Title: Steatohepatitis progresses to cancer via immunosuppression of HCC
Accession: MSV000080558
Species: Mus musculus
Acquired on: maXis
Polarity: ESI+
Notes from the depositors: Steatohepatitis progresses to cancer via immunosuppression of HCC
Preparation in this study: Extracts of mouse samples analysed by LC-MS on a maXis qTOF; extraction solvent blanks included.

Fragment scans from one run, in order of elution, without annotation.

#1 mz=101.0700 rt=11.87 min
101.0699	100
98.9963	5
98.0053	13
88.9997	7

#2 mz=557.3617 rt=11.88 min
557.3591	100
555.5190	7
555.4416	6
554.5182	13
554.4544	3
554.4124	4
502.1258	4
489.3011	3
488.2831	4
420.2271	6
419.2218	18
406.2097	4
377.1752	5
337.1495	4
299.1322	3
298.2737	6
241.0546	3
213.0508	3

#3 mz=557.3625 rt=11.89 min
557.3639	100
555.5319	3
555.3949	4
554.5121	7
554.4626	4
490.3087	4
489.2975	4
421.2310	7
420.2248	19
419.2204	19
417.2379	3
377.1710	13
352.1581	6
351.1544	8
223.0639	3
154.8977	4
106.0366	3
97.0998	5

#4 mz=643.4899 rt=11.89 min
643.4941	100
641.6229	7
641.5454	6
641.4778	49
641.3616	5
640.6231	11
640.5806	9
640.5070	7
640.4648	13
626.4260	6
625.4379	7
560.5112	5
437.7956	5
428.8108	5
417.3762	7
366.2844	6
365.2621	9
357.2752	9

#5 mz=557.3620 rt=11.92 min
557.3605	100
555.5080	7
555.4081	4
554.5068	7
489.3135	4
487.2788	3
420.2316	10
419.2217	16
418.2111	4
377.1735	3
365.1730	4
352.1648	7
351.1621	7
338.3543	3
309.1060	3
109.0971	3
86.0388	3
81.0662	3

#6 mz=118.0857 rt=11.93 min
118.0854	100
95.9430	10

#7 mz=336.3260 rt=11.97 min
336.3234	100
321.3167	13
320.1442	8
319.1551	9
318.2961	13
317.2955	42
311.3236	8
298.9972	9
237.1874	9
237.0395	9
235.1297	11
203.8844	7
187.1497	7
147.1181	7
123.1167	7
121.0624	13
97.0992	7
85.0918	8

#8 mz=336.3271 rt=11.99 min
336.3289	100
334.3117	4
318.3034	7
317.2968	13
317.2289	5
303.3030	6
251.2273	4
249.0486	4
246.1330	5
237.0602	5
221.1521	3
191.8663	4
184.8916	6
149.1316	5
141.9836	3
123.0983	3
109.0995	4
106.0640	11

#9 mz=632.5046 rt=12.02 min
632.5047	100
630.5007	2
629.5142	2
629.3839	2
618.4874	3
617.4759	6
616.4694	14
495.4382	5
366.2070	7
350.1766	4
349.1795	5
338.1781	4
336.1701	2
321.1729	3
306.1452	3
202.1216	4
174.0918	3
151.0753	4

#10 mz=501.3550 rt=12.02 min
501.3556	100
499.3156	4
486.3334	1
485.4332	2
416.3048	2
385.3053	3
381.8970	1
376.2905	4
375.2950	15
347.2008	1
300.2929	2
278.2813	2
205.0363	2
190.0557	2
151.0758	1
149.0238	1
145.0642	1
141.1343	2

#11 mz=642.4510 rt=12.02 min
642.4578	22
639.4659	7
625.4572	10
624.4355	23
473.2885	8
472.2854	18
405.2285	5
404.2230	18
364.1918	6
362.1760	8
351.1842	5
349.1649	8
348.2620	20
347.2566	100
336.1608	8
325.2729	12
322.2395	5
321.2430	45

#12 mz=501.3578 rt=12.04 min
501.3549	100
499.3480	6
499.3205	5
498.4623	2
494.5548	3
447.3907	3
420.7381	3
412.2939	2
405.1032	2
377.2943	3
376.2878	9
375.2882	26
316.1340	3
247.0878	2
230.1559	3
218.1573	2
210.0726	2
109.1048	3

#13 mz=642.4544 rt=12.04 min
642.4498	8
625.4452	4
624.4390	6
472.2910	7
404.2220	5
348.2616	17
347.2573	100
325.2710	4
322.2429	7
321.2405	39

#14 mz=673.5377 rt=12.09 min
671.5142	5
671.4587	4
655.5288	8
358.2845	33
357.2820	100
339.2628	5
300.2591	4
299.2647	16
282.2525	5
281.2483	22
263.2363	8
247.1717	10
217.1997	4
215.1819	6
201.1676	5
163.1487	5
135.1165	6

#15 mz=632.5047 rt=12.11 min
632.5034	100
630.5134	3
629.5107	3
629.4594	4
629.3738	3
617.4782	3
616.4746	11
588.4344	3
366.2089	7
354.2117	4
353.2015	4
351.1898	3
350.1782	3
338.1795	8
324.1602	3
306.1500	3
202.1215	6
151.0756	7

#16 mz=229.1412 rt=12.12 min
229.1396	100
207.0995	11
195.0294	5
188.9668	10
182.9798	9
149.0751	15
148.0918	15
145.9514	14

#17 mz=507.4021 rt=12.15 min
507.4038	100
505.3889	88
504.3596	4
469.4341	5
468.2663	5
466.2923	4
465.2914	4
238.9058	4
195.0990	5

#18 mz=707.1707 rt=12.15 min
707.1667	100
705.4854	9
703.5654	11
431.0901	15
374.1068	14
373.1100	12
372.0946	8
357.0707	24
356.0752	8
355.0712	19
301.0650	10
299.0623	15
297.0869	10
281.0553	13
265.0323	8
223.0690	12
208.0349	13
184.0789	10

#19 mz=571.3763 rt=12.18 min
571.3768	100
568.5491	4
553.3608	3
504.3196	4
503.3153	7
502.3107	3
435.2566	6
434.2461	20
433.2405	14
432.2215	3
391.1818	5
379.1915	5
366.1772	6
365.2141	4
365.1753	5
351.7251	3
340.3449	3
298.1230	5

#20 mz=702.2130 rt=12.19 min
699.4843	34
698.9535	38
698.4554	28
447.1178	33
445.1213	52
371.0985	98
359.0300	75
356.0748	55
355.0717	100
300.0656	62
299.0616	61
297.0834	47
285.0128	67
281.0502	42
266.9987	66
263.2562	29
227.0452	29
223.0619	51

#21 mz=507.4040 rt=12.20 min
507.4034	100
505.4783	2
505.3851	56
505.3174	2
504.4797	2
504.3867	3
487.3996	2
485.1716	3
467.2684	4
465.2645	3
408.3782	3
309.2090	3
161.0068	4

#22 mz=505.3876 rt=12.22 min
505.3910	100
503.3843	5
503.3516	3
503.2873	4
502.4809	3
502.3995	3
467.2536	3
427.2971	3
420.2055	3
405.3400	2
398.2596	3
310.3278	3
293.1295	2
283.1678	4
219.0261	2
171.1367	2
155.0664	2
109.0649	4

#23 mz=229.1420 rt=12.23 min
229.1409	100
204.9938	9
204.8963	7
204.1004	6
190.9021	7
189.1126	6
184.9927	9
184.8950	7
181.9725	7
163.9612	13
162.0920	9
148.0879	15
145.9516	9
142.9992	11
135.0472	11
120.9720	11
102.9540	7

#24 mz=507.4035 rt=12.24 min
507.4015	91
505.3867	100
505.3307	6

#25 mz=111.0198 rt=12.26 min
109.0154	18
106.0139	50
100.9940	14
100.0148	44
98.0079	17
97.0093	100
91.0093	13
88.0033	65
83.9973	14
79.9949	13
78.9976	13

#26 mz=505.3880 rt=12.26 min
505.3889	100
503.8497	3
503.3559	10
502.4995	5
502.3474	6
502.2965	3
494.8401	3
468.4259	3
462.4669	3
394.0378	5
280.1166	4
221.1422	4
220.1252	4
219.0467	3
198.0685	3
176.9529	4
166.1046	4
83.0469	3

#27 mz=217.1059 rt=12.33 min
217.1053	100
203.1191	7
194.0207	5
192.9598	10
178.1212	11
174.9609	7
172.0779	7
152.9460	9
137.9180	11
135.9312	15
82.9444	10

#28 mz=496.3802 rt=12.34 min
494.3637	6
217.1439	18
216.1402	100
202.1193	5
201.1154	53
186.0922	7
173.0844	14
172.0752	9
145.0916	6

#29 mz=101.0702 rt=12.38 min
101.0701	100
93.9987	5
93.1073	4

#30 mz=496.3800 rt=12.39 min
496.3788	13
494.3648	7
493.3906	6
471.7846	6
396.2620	7
234.1449	6
217.1442	17
216.1389	100
202.1189	21
201.1154	53
188.1071	11
187.0380	7
186.0944	12
173.0821	13
172.0790	7

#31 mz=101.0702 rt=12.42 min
101.0707	100
97.9987	8

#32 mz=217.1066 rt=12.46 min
217.1076	100
199.1146	10
189.1131	10
176.0416	18
175.0381	11
151.9366	5
135.9270	22
133.9310	22

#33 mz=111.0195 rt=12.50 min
109.0177	11
106.0155	13
100.0118	35
99.0125	11
97.0081	100
93.9946	8
88.9990	23
88.0031	74
78.9966	43

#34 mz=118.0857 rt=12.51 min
118.0870	100
100.0731	7

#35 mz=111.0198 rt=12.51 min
111.0226	23
109.0183	41
106.0067	23
101.0081	15
100.0107	19
98.0087	18
97.0101	100
91.0082	13
88.0036	78

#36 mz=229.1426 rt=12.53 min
229.1422	100
214.1431	9
182.8981	6
172.0893	12
170.0590	7
163.1201	10
142.9828	9
138.9287	8
133.0742	6
125.0669	12
124.0828	12
121.9624	9
118.9685	6

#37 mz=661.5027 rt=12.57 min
661.5018	100
659.5217	15
659.3995	3
658.5330	20
658.4871	19
640.5402	5
624.8226	4
622.4464	4
586.4634	4
496.8115	4
382.2362	5
371.2778	5
363.2540	11
347.2876	4
239.1393	4
176.1365	3
149.0551	4
123.8645	3

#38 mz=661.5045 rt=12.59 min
661.5021	100
659.5822	5
659.5132	26
658.5273	18
658.4470	8
610.4370	4
555.9994	4
524.4766	6
523.4810	20
518.4134	4
504.5187	5
433.2850	4
363.2508	10
282.2823	5
264.2652	11
250.2585	6
235.1692	4
175.0315	5

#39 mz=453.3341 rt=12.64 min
453.3342	100
451.3675	6
451.3107	7
450.7440	6
404.7974	4
404.2860	7
327.2640	5
267.2548	5
253.1157	8
242.9336	5
223.1175	5
221.1892	4
216.9175	4
188.0455	6
187.0383	17
170.1133	4
132.0795	4
95.0825	6

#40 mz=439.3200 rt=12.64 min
439.3235	100
437.4063	6
437.2207	14
416.7407	7
401.0157	12
398.3470	12
397.3095	7
324.8084	9
276.1852	6
251.2545	7
249.1217	6
229.0518	6
214.1060	6
174.0219	7
173.0216	41
156.0746	6
153.0524	12
109.0619	7

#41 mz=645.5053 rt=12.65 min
645.5075	100
643.6270	2
643.4890	35
642.5867	3
642.4802	8
628.4713	3
624.4587	1
613.4276	2
361.2390	2
347.2625	2
337.2357	3
320.2189	2
254.9654	2
133.0978	1

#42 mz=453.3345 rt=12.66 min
453.3345	100
451.1876	3
450.3961	4
450.3530	4
437.1827	6
435.3598	4
370.2325	4
306.9034	3
295.0692	4
247.0515	4
244.1000	3
235.0820	5
217.1265	4
206.8515	5
187.0374	17
183.0467	4
133.1039	5
123.1197	5

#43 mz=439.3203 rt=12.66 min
439.3217	79
437.2504	18
437.1938	10
366.2057	10
311.3138	10
237.2306	11
193.2000	9
193.0813	11
186.8925	10
181.0792	14
173.0209	100
165.1277	10
163.0406	15
151.1113	10
115.0508	9
110.1018	10
101.0747	12
97.0474	10

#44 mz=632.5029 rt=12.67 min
632.5048	100
630.5430	3
630.5024	5
630.4521	3
629.5192	9
629.4384	2
618.4591	3
617.4716	3
616.4835	4
366.2055	6
349.1769	2
338.1745	9
322.1457	3
310.1472	2
306.1527	2
202.1233	5
191.1089	3
151.0757	4

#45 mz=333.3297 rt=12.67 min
333.3279	100
331.2167	3
331.1275	3
328.8418	3
318.2967	5
316.0558	2
313.2834	2
260.9762	3
240.2714	3
239.2372	3
226.9529	3
192.8801	3
184.8958	3
150.1150	2
149.1055	4
137.1060	12
136.0979	6
121.0639	2

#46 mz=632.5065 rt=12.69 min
632.5039	100
630.5076	7
629.5596	5
629.5040	10
617.4711	10
616.4766	8
589.4520	6
366.2078	5
350.1819	7
338.1786	10
336.1554	4
322.1483	6
321.1475	3
310.1493	4
306.1417	4
217.1435	4
202.1228	9
151.0788	5

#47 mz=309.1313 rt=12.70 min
309.1318	100
276.8633	6
271.2827	11
253.1435	7
243.9475	13
225.0740	5
199.0018	9
175.0406	11
174.9362	11
141.9825	8
133.9724	10
124.0884	8
117.9812	10
97.0760	11
80.9453	13

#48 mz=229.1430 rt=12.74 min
229.1445	100
206.9600	6
204.0933	6
192.1838	5
189.1105	7
184.8907	4
168.0692	6
163.9710	4
146.0609	4
145.9500	6
129.9736	11
123.0921	5
119.9746	5
113.1248	6

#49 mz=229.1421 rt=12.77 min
229.1423	100
212.1181	8
204.9879	6
204.1011	14
190.1382	5
189.0846	9
186.9997	9
186.9724	6
182.8973	18
163.9642	8
160.1094	3
145.9472	4
141.9923	11
131.0604	5
129.9745	5
118.9649	7
109.0970	7

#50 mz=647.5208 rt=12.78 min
647.5213	100
645.5219	13
645.4340	3
644.5533	1
644.5009	6
644.4590	4
633.4758	3
632.4799	1
626.4568	2
454.2866	2
366.2625	3
365.2672	10
363.2544	2
335.1356	2
333.2737	1
261.2216	2
254.9534	2
236.9458	1

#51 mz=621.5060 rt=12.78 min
621.5083	100
619.5268	7
619.4391	8
619.3924	7
618.5351	3
618.4240	4
605.4824	3
575.4451	3
365.2742	10
343.2839	3
313.3176	4
263.2519	5
241.9492	3
187.1290	3
177.0909	3
161.1383	3
151.0102	3
133.1058	3

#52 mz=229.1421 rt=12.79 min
229.1389	100
215.0998	8
211.1297	6
190.0900	5
189.1170	4
189.0734	7
186.9776	4
184.8928	7
175.1027	3
165.9608	5
145.9572	6
142.9917	4
130.0848	9
119.9754	6
85.0982	6

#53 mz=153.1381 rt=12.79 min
153.1393	100
137.0607	4
135.0552	5
124.0929	6

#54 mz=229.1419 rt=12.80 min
229.1418	100
211.1295	6
181.9739	6
176.9307	4
163.9647	13
155.0822	6
154.0344	4
145.9572	5
130.9697	7
126.0725	5
119.9766	4
86.9388	7

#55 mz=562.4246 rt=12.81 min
562.4250	100
560.5193	3
560.4201	8
559.5157	7
559.4355	12
559.3830	14
546.3926	3
542.5037	5
420.2437	5
406.2379	5
392.2242	7
364.1891	4
309.1312	5
308.1290	7
294.1139	9
264.2693	4
202.1215	4
187.0975	3

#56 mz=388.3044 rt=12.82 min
386.3386	5
382.7849	4
274.1180	6
247.9377	5
200.0237	5
187.0997	6
153.0160	5
107.0685	5
106.0643	100
79.0520	5

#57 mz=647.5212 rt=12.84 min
647.5229	100
645.6174	2
645.5099	14
644.5072	7
644.4782	6
632.4751	2
609.4627	1
594.5123	2
584.4500	2
541.7524	2
434.2516	2
366.2639	1
365.2646	11
329.3050	2
219.1329	1
195.1075	2
171.1380	2
119.0896	2

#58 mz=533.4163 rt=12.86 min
533.4175	100
531.4053	7
531.3525	11
530.4797	8
530.3761	7
524.3155	4
311.2603	4
302.9089	4
300.2870	7
254.2573	5
202.1229	4
178.1310	3
137.0588	4
133.0899	4
120.9670	4
119.0813	5
102.1252	4
101.0692	13

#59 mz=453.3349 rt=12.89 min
453.3348	100
187.0377	46

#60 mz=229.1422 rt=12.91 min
229.1410	100
189.0867	10
186.9795	5
174.0804	4
163.9610	24
149.0729	15
146.9547	10
145.9546	16
120.9743	10
119.9716	7
90.9734	5

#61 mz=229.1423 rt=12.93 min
229.1452	100
204.9938	8
202.9029	7
186.9616	8
184.8949	11
181.9797	9
176.1098	5
175.0937	9
163.9610	12
148.0850	7
147.0806	6
120.0751	13
118.9705	7

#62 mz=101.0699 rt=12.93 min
101.3313	3
101.0704	100
100.5103	4
100.1143	3
100.0753	14

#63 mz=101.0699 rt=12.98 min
101.0696	100
98.0081	4
74.9329	2

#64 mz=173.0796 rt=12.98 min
173.0798	100
171.1380	9
151.9394	8
136.9291	5
133.9344	11
130.0630	29

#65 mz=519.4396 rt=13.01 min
519.4388	100
517.4268	22
517.3465	4
501.4161	3
446.3631	3
430.4127	3
331.8432	3
299.2402	3
281.2937	3
262.2661	3
237.1796	3
221.1050	3
219.1032	3
211.1441	3
159.9825	3
123.1136	4
121.1039	4
106.0630	4

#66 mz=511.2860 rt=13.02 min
511.2859	23
509.3967	8
509.3277	8
508.4011	6
493.4776	10
492.4844	9
319.7978	7
296.3082	7
285.1762	5
266.2487	6
265.2707	13
264.2744	15
252.2705	15
236.2414	8
224.2409	6
186.0936	7
158.9624	6
142.9388	100

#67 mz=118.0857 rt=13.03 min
118.0866	100
101.0593	8
94.9408	13
76.9342	6

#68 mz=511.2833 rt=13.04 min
511.2873	22
509.3881	5
493.4828	13
492.4790	34
485.2817	5
474.4604	5
470.3416	5
333.7293	5
329.2865	5
296.2170	5
292.3023	5
282.2804	7
264.2680	36
236.2405	9
236.2103	5
160.9477	12
144.9318	7
142.9388	100

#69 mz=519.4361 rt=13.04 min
519.4425	100
517.4295	10
517.3718	13
517.3190	4
484.3386	3
404.9153	3
400.7504	5
361.1773	3
361.1235	3
356.1200	3
354.0749	3
333.6818	4
318.1648	3
222.0549	3
216.1440	4
176.0045	3
125.0713	3
90.9768	4

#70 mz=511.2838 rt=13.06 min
511.2853	36
509.5205	6
509.4399	7
508.2692	6
493.5003	8
492.5438	6
492.4743	21
483.0448	7
474.4588	8
397.2949	6
326.8177	6
264.2718	51
237.2441	10
233.2118	6
164.0383	6
156.1019	7
144.9445	6
142.9386	100

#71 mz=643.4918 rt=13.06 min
643.4952	100
641.6406	6
641.4811	24
640.6570	5
640.5309	17
640.4810	11
624.5649	9
579.5137	5
578.5333	6
509.3180	5
364.2663	7
364.2003	6
363.2456	11
363.1698	5
358.2586	8
297.2489	5
237.2189	5
223.1344	10

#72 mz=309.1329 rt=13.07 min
309.1340	100
279.2321	5
254.1556	11
240.9071	8
228.1522	7
222.0389	10
183.9297	12
123.1134	6
95.0842	14

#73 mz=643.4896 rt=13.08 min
643.4943	100
641.5491	15
641.4798	60
641.4303	22
640.6174	18
640.5355	26
640.4948	27
632.4443	15
630.4964	37
615.4654	19
578.5153	24
364.2603	43
363.2515	47
362.1748	15
349.1724	19
232.9080	24
223.1320	20
195.9235	14

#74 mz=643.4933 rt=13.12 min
643.4910	29
632.4680	10
631.4915	9
630.4872	100
615.4591	33
614.4589	14
570.4316	7
404.2196	18
364.1933	18
362.1763	18
351.1842	13
350.1725	28
349.1682	51
348.1589	19
336.1602	18
335.1549	18
320.1294	11
202.1244	14
